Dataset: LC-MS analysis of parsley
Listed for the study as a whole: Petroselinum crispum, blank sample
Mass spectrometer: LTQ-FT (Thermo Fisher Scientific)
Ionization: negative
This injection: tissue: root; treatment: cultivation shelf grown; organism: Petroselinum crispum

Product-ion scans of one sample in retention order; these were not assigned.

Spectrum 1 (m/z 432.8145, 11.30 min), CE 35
peak(264.9041, 15) peak(270.2192, 21) peak(270.9798, 25) peak(314.8873, 24) peak(348.2260, 100)
peak(348.9419, 10) peak(373.1455, 21) peak(376.8044, 17) peak(386.7505, 73) peak(405.0264, 37)
peak(414.0013, 14) peak(417.3147, 53)

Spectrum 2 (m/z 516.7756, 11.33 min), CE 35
peak(337.1135, 9) peak(348.9748, 6) peak(430.7664, 12) peak(432.8699, 100) peak(498.2938, 9)

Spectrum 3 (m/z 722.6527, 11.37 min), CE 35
peak(554.6876, 7) peak(592.7045, 12) peak(636.7871, 5) peak(638.6705, 71) peak(675.9504, 7)
peak(676.5826, 100) peak(685.0537, 4)

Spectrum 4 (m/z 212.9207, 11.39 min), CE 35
peak(128.8422, 100)

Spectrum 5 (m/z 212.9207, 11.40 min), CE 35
peak(128.9096, 100)

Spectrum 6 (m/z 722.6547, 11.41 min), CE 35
peak(554.3915, 10) peak(592.6672, 15) peak(637.9827, 8) peak(638.6242, 37) peak(676.4531, 100)

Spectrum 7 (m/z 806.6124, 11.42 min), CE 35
peak(510.7377, 4) peak(552.8009, 5) peak(554.2006, 7) peak(634.5634, 6) peak(636.6100, 15)
peak(638.3281, 26) peak(673.7902, 4) peak(684.8361, 5) peak(720.4435, 12) peak(722.2664, 100)
peak(723.1340, 9) peak(760.6943, 12)

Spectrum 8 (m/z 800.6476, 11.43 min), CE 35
peak(380.6868, 6) peak(464.4754, 13) peak(546.6974, 5) peak(548.6030, 40) peak(632.3177, 100)
peak(714.2099, 10) peak(715.6287, 4) peak(716.3811, 73) peak(723.9154, 4)

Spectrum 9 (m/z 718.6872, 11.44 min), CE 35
peak(380.6744, 13) peak(382.6682, 4) peak(446.4752, 4) peak(464.4080, 6) peak(466.8804, 13)
peak(529.8854, 4) peak(548.4114, 5) peak(550.7025, 30) peak(588.6200, 12) peak(631.3464, 5)
peak(632.8744, 6) peak(634.5429, 100) peak(672.4859, 8)

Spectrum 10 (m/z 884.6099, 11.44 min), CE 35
peak(464.4709, 8) peak(548.3361, 11) peak(581.2192, 6) peak(632.6672, 33) peak(694.7907, 12)
peak(715.7374, 11) peak(716.5361, 75) peak(752.4734, 8) peak(794.0645, 12) peak(798.7084, 12)
peak(799.9988, 100) peak(800.6823, 39) peak(810.8356, 7) peak(838.1663, 16)

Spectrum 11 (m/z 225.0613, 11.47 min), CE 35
peak(173.0012, 4) peak(179.0134, 100)

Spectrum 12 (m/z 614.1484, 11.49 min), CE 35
peak(443.4982, 8) peak(445.9890, 7) peak(481.9117, 8) peak(527.9717, 3) peak(529.6658, 100)
peak(530.9670, 3) peak(540.1871, 6) peak(541.0684, 5) peak(558.9917, 3) peak(595.8810, 11)
peak(596.5769, 13)

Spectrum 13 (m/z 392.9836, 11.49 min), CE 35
peak(130.9169, 3) peak(223.0384, 4) peak(245.1785, 8) peak(255.2813, 6) peak(260.9703, 3)
peak(272.1229, 5) peak(279.1992, 3) peak(307.8897, 6) peak(308.9883, 83) peak(317.0850, 3)
peak(346.9291, 100) peak(374.8544, 42)

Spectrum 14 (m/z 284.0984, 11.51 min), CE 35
peak(104.0232, 100) peak(154.0399, 19) peak(163.8113, 4) peak(182.0034, 51) peak(182.9149, 12)
peak(193.9500, 7) peak(199.8421, 22) peak(238.2335, 6) peak(239.7484, 13) peak(248.2098, 4)
peak(248.9424, 6) peak(266.2660, 57) peak(268.9477, 7) peak(271.9882, 9)

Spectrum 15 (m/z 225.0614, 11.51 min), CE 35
peak(179.0758, 100)

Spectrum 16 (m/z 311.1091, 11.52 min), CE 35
peak(113.1492, 11) peak(113.8839, 14) peak(114.8822, 10) peak(130.9754, 82) peak(132.0023, 16)
peak(137.0763, 4) peak(138.1564, 5) peak(141.0050, 4) peak(169.9978, 6) peak(213.9610, 3)
peak(224.0381, 5) peak(292.9398, 41) peak(294.0004, 100) peak(294.8569, 6)

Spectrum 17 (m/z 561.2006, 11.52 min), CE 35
peak(351.2451, 50) peak(387.1536, 21) peak(392.0305, 31) peak(419.1224, 24) peak(429.0844, 31)
peak(455.9684, 70) peak(470.8044, 56) peak(474.8997, 23) peak(476.9636, 100) peak(487.0623, 32)
peak(488.0169, 45) peak(501.8681, 20) peak(514.6815, 22) peak(542.8156, 66)

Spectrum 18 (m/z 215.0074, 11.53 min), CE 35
peak(130.9661, 100)

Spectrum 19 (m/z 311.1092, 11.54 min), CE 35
peak(113.0213, 13) peak(113.8481, 17) peak(130.9904, 58) peak(132.0801, 32) peak(137.1194, 15)
peak(138.1410, 16) peak(163.0762, 15) peak(164.0190, 23) peak(183.0235, 27) peak(184.1489, 13)
peak(227.1235, 23) peak(238.8784, 19) peak(293.0963, 100) peak(293.9035, 65)

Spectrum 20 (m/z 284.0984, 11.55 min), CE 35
peak(103.9361, 36) peak(131.9623, 3) peak(148.1150, 4) peak(150.1849, 3) peak(164.0945, 13)
peak(180.0216, 4) peak(182.1331, 50) peak(200.1564, 5) peak(228.1294, 4) peak(239.8586, 22)
peak(240.9731, 4) peak(245.9940, 4) peak(254.2354, 5) peak(265.9581, 100)

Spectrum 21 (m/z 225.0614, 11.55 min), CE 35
peak(88.8947, 4) peak(179.0815, 100)

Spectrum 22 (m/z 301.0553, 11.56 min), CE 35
peak(113.0069, 11) peak(130.9356, 100)

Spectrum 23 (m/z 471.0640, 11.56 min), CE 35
peak(258.8512, 6) peak(300.0958, 20) peak(301.0907, 100) peak(333.0720, 5) peak(335.1177, 5)
peak(338.3645, 4) peak(341.2171, 4) peak(373.1610, 4) peak(381.0949, 13) peak(387.0662, 4)
peak(399.1911, 3) peak(435.1512, 5) peak(452.6758, 4)

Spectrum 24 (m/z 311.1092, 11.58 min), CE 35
peak(100.8899, 6) peak(131.0051, 100) peak(132.0459, 49) peak(137.1277, 12) peak(138.9178, 5)
peak(179.0969, 17) peak(221.1766, 7) peak(247.0846, 5) peak(249.1624, 13) peak(253.9583, 7)
peak(254.8957, 6) peak(265.2498, 41) peak(268.1740, 11) peak(293.9109, 21)

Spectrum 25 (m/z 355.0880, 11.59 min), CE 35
peak(112.9376, 6) peak(130.9593, 19) peak(156.9547, 5) peak(174.9340, 100)

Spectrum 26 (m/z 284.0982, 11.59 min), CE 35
peak(104.1247, 7) peak(114.0113, 15) peak(130.9902, 17) peak(132.0009, 37) peak(137.9456, 19)
peak(154.0533, 10) peak(164.1498, 7) peak(168.8672, 19) peak(182.0183, 30) peak(194.0287, 7)
peak(212.0211, 15) peak(239.8489, 17) peak(249.2512, 10) peak(265.9608, 100)

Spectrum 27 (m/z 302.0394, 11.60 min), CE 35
peak(114.9035, 7) peak(131.1618, 13) peak(132.0318, 100) peak(284.2009, 11)

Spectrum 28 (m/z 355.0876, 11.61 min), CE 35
peak(112.9693, 6) peak(130.9376, 21) peak(156.9190, 7) peak(174.9648, 100)

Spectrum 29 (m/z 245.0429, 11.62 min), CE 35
peak(152.9294, 100) peak(171.0322, 8)

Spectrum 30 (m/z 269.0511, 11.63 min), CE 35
peak(88.9222, 37) peak(114.0201, 6) peak(130.9961, 55) peak(131.8727, 14) peak(132.9856, 100)
peak(136.9307, 6) peak(170.9872, 13) peak(181.0767, 30) peak(196.8879, 4) peak(225.2461, 17)
peak(232.9043, 24) peak(251.0540, 13)

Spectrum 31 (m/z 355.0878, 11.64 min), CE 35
peak(113.0627, 4) peak(131.0126, 23) peak(156.9003, 5) peak(174.9298, 100)

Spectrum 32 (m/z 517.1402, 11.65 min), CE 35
peak(175.0501, 100) peak(293.2249, 3) peak(337.0222, 5) peak(343.9009, 3) peak(457.1964, 11)
peak(499.0254, 5)

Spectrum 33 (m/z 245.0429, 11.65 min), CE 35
peak(152.9207, 100) peak(170.9093, 7)

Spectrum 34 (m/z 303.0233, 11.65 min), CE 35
peak(131.9132, 100)

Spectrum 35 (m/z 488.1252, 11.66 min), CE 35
peak(144.9884, 41) peak(313.9634, 5) peak(317.1943, 9) peak(318.1337, 6) peak(333.0053, 21)
peak(341.1500, 25) peak(342.3333, 13) peak(355.1021, 100) peak(359.9843, 8) peak(398.2494, 14)
peak(415.8068, 16) peak(443.9460, 12) peak(469.7350, 8) peak(471.1319, 8)

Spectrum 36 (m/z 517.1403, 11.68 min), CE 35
peak(157.0409, 5) peak(174.9202, 100) peak(245.1889, 6) peak(337.2189, 4) peak(457.1284, 8)
peak(498.8353, 4)

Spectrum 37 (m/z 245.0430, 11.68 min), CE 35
peak(152.9663, 100) peak(170.9627, 7)

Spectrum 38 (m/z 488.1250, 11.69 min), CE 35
peak(145.0942, 93) peak(146.1736, 5) peak(228.9402, 6) peak(333.1255, 13) peak(337.1617, 10)
peak(341.1719, 100) peak(342.2321, 56) peak(355.2245, 100) peak(357.9831, 6) peak(359.9183, 11)
peak(390.0935, 51) peak(397.6617, 13) peak(442.4109, 9) peak(458.0097, 5)

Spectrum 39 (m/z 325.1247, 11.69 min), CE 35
peak(131.9969, 9) peak(145.0761, 100) peak(170.1290, 4) peak(189.0944, 9) peak(193.0553, 10)
peak(198.1042, 5) peak(214.1392, 3) peak(227.0441, 17) peak(278.9939, 3) peak(281.1808, 5)
peak(306.8896, 5)

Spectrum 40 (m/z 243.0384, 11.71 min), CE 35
peak(145.0364, 100) peak(225.0069, 37)

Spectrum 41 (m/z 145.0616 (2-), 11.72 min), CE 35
peak(108.9566, 7) peak(126.9366, 100) peak(128.0147, 14)

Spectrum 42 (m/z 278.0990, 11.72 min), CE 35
peak(152.8061, 30) peak(203.9222, 11) peak(207.0091, 61) peak(216.7711, 26) peak(234.9236, 100)
peak(241.9087, 31) peak(250.0903, 32)

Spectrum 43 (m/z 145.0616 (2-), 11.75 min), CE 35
peak(108.9455, 7) peak(126.9466, 100) peak(127.9852, 16)

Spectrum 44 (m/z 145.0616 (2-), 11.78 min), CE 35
peak(109.0313, 7) peak(126.9513, 100) peak(128.0009, 13)

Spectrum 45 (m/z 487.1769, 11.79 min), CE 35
peak(145.0635, 77) peak(341.1950, 100)

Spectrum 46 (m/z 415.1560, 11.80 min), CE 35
peak(130.9976, 7) peak(148.8507, 3) peak(179.0593, 4) peak(209.0850, 10) peak(251.2225, 3)
peak(269.0710, 100) peak(396.9252, 3)

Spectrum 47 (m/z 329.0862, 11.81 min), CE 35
peak(126.9605, 10) peak(144.9650, 100)

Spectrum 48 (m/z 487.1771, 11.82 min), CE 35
peak(145.0597, 79) peak(341.1833, 100)

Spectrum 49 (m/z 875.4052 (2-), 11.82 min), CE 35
peak(328.9644, 25) peak(387.0251, 37) peak(583.5730, 21) peak(588.8387, 26) peak(612.6537, 16)
peak(625.1201, 19) peak(669.1419, 33) peak(674.1490, 69) peak(681.3345, 38) peak(729.2108, 15)
peak(739.1950, 29) peak(758.8685, 49) peak(776.9943, 70) peak(857.1075, 100)

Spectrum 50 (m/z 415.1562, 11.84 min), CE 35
peak(148.9289, 3) peak(179.0939, 10) peak(208.9191, 8) peak(269.0717, 100)

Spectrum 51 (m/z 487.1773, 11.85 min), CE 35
peak(144.9785, 91) peak(341.1360, 100)

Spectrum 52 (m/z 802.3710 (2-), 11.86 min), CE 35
peak(400.1965, 11) peak(531.2382, 11) peak(601.0566, 100) peak(617.5747, 27) peak(624.1514, 20)
peak(639.0342, 41) peak(655.8654, 55) peak(682.1337, 27)

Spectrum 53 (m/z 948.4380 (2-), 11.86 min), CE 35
peak(498.3359, 88) peak(660.4406, 100) peak(765.4064, 84) peak(802.1558, 35)

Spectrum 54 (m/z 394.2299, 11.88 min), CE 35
peak(127.0093, 7) peak(127.9238, 4) peak(144.9750, 100)

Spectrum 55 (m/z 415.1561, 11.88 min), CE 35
peak(148.9996, 6) peak(179.0667, 9) peak(209.0315, 6) peak(268.9738, 100)

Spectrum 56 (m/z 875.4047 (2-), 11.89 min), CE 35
peak(411.2341, 64) peak(674.0965, 50) peak(692.1304, 100) peak(700.9009, 32) peak(726.3891, 13)
peak(729.2182, 34)

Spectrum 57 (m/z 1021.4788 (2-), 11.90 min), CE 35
peak(355.3635, 100)

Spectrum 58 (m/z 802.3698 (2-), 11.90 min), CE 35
peak(297.9174, 80) peak(317.1480, 31) peak(464.3132, 72) peak(498.2927, 90) peak(510.0797, 60)
peak(601.2417, 25) peak(639.0577, 87) peak(653.2365, 100) peak(656.0834, 78) peak(783.7978, 14)

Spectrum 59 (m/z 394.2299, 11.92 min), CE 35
peak(127.0221, 9) peak(145.0082, 100)

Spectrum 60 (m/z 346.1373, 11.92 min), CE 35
peak(127.0153, 9) peak(145.0008, 100) peak(310.0640, 6) peak(311.0743, 18) peak(312.0018, 7)
peak(328.0226, 6) peak(329.0543, 13)

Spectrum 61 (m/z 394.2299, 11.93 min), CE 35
peak(128.0997, 5) peak(144.9195, 61) peak(146.0783, 100) peak(178.8656, 4) peak(377.0362, 23)

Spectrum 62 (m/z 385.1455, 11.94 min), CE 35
peak(149.0439, 14) peak(179.1988, 3) peak(221.0017, 6) peak(239.0769, 100) peak(341.0526, 4)

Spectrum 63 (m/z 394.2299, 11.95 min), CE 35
peak(127.0377, 7) peak(144.9869, 100)

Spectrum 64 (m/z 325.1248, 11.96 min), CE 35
peak(108.9398, 4) peak(127.0139, 5) peak(145.0445, 100) peak(193.0618, 25) peak(265.0732, 9)

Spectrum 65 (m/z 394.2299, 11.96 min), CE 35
peak(127.1239, 7) peak(128.0552, 6) peak(129.0395, 3) peak(144.8994, 94) peak(146.0531, 100)
peak(211.1907, 8) peak(259.0531, 19) peak(321.3806, 5) peak(359.1454, 5) peak(377.0746, 38)

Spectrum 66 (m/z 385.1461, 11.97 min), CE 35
peak(149.0828, 14) peak(239.0441, 100) peak(341.2701, 4) peak(367.0603, 16)

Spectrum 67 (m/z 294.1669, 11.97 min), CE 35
peak(127.0238, 5) peak(131.9035, 4) peak(145.0334, 100)

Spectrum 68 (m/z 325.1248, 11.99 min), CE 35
peak(127.0888, 5) peak(144.9701, 100) peak(192.9789, 11) peak(265.1854, 6)

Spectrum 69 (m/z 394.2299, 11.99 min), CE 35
peak(145.9886, 59) peak(258.7712, 18) peak(259.8708, 11) peak(296.9462, 3) peak(339.1127, 6)
peak(377.0333, 100)

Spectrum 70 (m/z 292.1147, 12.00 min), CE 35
peak(111.9395, 14) peak(134.9276, 7) peak(146.0120, 100) peak(221.0165, 13) peak(242.2761, 34)
peak(245.8403, 7) peak(272.2156, 20) peak(274.0695, 27) peak(275.0026, 27)

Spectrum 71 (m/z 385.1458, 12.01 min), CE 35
peak(145.0327, 3) peak(148.9087, 15) peak(221.0618, 4) peak(238.9517, 100) peak(367.1323, 4)

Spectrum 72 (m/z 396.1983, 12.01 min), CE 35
peak(128.0726, 10) peak(145.0009, 8) peak(146.0392, 100) peak(147.0684, 9)

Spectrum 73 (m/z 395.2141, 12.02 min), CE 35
peak(145.9505, 4) peak(259.1906, 42) peak(279.1618, 22) peak(296.9870, 12) peak(305.2513, 8)
peak(335.2689, 12) peak(359.1299, 7) peak(377.0978, 100)

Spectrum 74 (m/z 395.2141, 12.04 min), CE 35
peak(127.9988, 24) peak(145.9568, 100) peak(147.0296, 8) peak(184.1253, 12) peak(250.2241, 9)
peak(260.1590, 5) peak(297.9503, 11) peak(305.8764, 15) peak(359.9251, 8) peak(377.9827, 4)
peak(378.9811, 4)

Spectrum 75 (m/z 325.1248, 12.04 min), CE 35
peak(127.0190, 5) peak(144.9769, 100)

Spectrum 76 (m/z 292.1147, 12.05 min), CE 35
peak(145.8779, 83) peak(239.3148, 63) peak(242.0174, 61) peak(247.2432, 100) peak(274.3673, 35)

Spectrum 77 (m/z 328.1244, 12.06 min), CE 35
peak(127.9332, 14) peak(145.1120, 40) peak(145.9441, 100) peak(256.7969, 5) peak(284.1806, 5)
peak(309.8170, 10) peak(311.1502, 9)

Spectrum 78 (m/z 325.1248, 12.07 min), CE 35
peak(127.0403, 7) peak(144.9574, 100)

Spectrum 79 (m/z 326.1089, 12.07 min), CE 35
peak(145.9103, 6) peak(183.0122, 100) peak(184.0842, 22) peak(240.2437, 19) peak(251.1302, 80)
peak(262.2527, 94) peak(265.8898, 14) peak(307.7969, 26)

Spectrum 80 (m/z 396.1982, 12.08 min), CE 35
peak(146.0724, 100) peak(211.0661, 3) peak(259.9929, 32) peak(297.6827, 4) peak(306.0874, 36)
peak(324.1483, 8) peak(378.1208, 19)

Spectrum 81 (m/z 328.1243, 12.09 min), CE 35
peak(128.0211, 9) peak(145.1486, 29) peak(145.9655, 100)

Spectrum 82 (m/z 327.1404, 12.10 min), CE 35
peak(126.9842, 8) peak(145.0094, 100)

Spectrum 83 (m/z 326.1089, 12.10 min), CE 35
peak(183.2673, 100) peak(226.9936, 46) peak(251.0708, 40)

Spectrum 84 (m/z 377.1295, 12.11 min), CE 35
peak(194.9534, 100) peak(288.3249, 3) peak(341.2349, 3) peak(359.1964, 3)

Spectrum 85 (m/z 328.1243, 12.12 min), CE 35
peak(127.9494, 8) peak(145.0784, 19) peak(145.9505, 100)

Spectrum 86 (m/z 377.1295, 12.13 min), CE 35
peak(179.1429, 3) peak(195.0160, 100) peak(288.2622, 4) peak(341.1272, 3)

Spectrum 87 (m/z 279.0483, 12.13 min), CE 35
peak(78.8836, 3) peak(96.9021, 100)

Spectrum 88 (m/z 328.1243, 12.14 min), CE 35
peak(127.0555, 10) peak(128.0692, 9) peak(129.0111, 3) peak(144.9723, 100) peak(145.9754, 44)
peak(147.0703, 60) peak(310.9744, 4)

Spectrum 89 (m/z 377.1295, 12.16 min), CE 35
peak(178.9633, 3) peak(195.0103, 100) peak(303.0341, 3) peak(341.2417, 6) peak(359.0565, 18)

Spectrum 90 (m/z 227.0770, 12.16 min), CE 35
peak(181.0299, 100)

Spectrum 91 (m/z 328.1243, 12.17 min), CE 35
peak(126.8331, 6) peak(127.9626, 6) peak(129.0712, 4) peak(144.9880, 100) peak(145.9939, 50)
peak(147.0907, 57) peak(311.0239, 5)
